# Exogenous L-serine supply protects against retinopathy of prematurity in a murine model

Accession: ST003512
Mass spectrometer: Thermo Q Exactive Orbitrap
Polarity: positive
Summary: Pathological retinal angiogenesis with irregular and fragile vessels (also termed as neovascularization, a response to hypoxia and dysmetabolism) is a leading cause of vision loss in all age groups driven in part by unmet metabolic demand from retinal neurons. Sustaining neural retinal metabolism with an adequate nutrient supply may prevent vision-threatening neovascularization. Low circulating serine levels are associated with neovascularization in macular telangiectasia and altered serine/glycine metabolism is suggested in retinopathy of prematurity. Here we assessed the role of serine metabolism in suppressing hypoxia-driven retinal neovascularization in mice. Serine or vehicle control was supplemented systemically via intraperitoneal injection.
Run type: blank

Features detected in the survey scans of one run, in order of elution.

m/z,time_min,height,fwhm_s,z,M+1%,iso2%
187.1435,18.08,6.1e3,39,-,-,-
140.0208,18.12,6.0e3,11,-,-,-
226.0909,18.15,7.0e3,232,-,-,-
103.0868,18.15,6.0e3,26,-,-,-
200.0730,18.17,6.6e3,141,-,-,-
242.9064,18.17,6.0e3,13,-,-,-
142.9478,18.20,2.9e4,290,-,-,-
190.0502,18.20,1.4e4,207,-,-,-
78.9847,18.20,6.8e3,39,-,-,-
105.0700,18.20,6.0e3,7,-,-,-
152.0913,18.22,3.7e4,122,-,-,-
277.0885,18.22,2.0e4,276,-,-,-
225.1954,18.22,6.3e3,80,-,-,-
78.3681,18.24,7.3e3,63,-,-,-
285.0068,18.24,7.2e3,87,-,-,-
107.0856,18.24,6.6e3,66,-,-,-
144.0473,18.24,6.4e3,29,-,-,-
69.9026,18.24,6.0e3,104,-,-,-
88.4703,18.24,6.0e3,79,-,-,-
104.1260,18.26,4.9e4,10,-,-,-
104.0882,18.26,4.9e4,10,-,-,-
145.0138,18.26,2.2e4,7,-,-,-
240.9895,18.29,9.6e3,233,-,-,-
473.1003,18.29,7.8e3,5,-,-,-
196.9538,18.31,1.1e4,225,-,-,-
451.1176,18.31,1.1e4,7,-,-,-
163.0749,18.31,7.7e3,371,-,-,-
200.0042,18.31,6.0e3,39,-,-,-
74.0854,18.33,1.2e4,29,-,-,-
146.9476,18.35,1.2e4,76,-,-,-
164.9950,18.35,6.2e3,52,-,-,-
105.1041,18.38,2.6e4,30,-,-,-
265.1108,18.38,1.8e4,51,-,-,-
234.9094,18.38,6.2e3,10,-,-,-
122.0712,18.40,1.3e4,70,-,-,-
274.2731,18.45,6.1e3,77,-,-,-
99.0920,18.49,6.3e3,30,-,-,-
200.1273,18.52,6.5e3,15,-,-,-
215.1569,18.52,6.3e3,21,-,-,-
105.0740,18.52,6.2e3,29,-,-,-
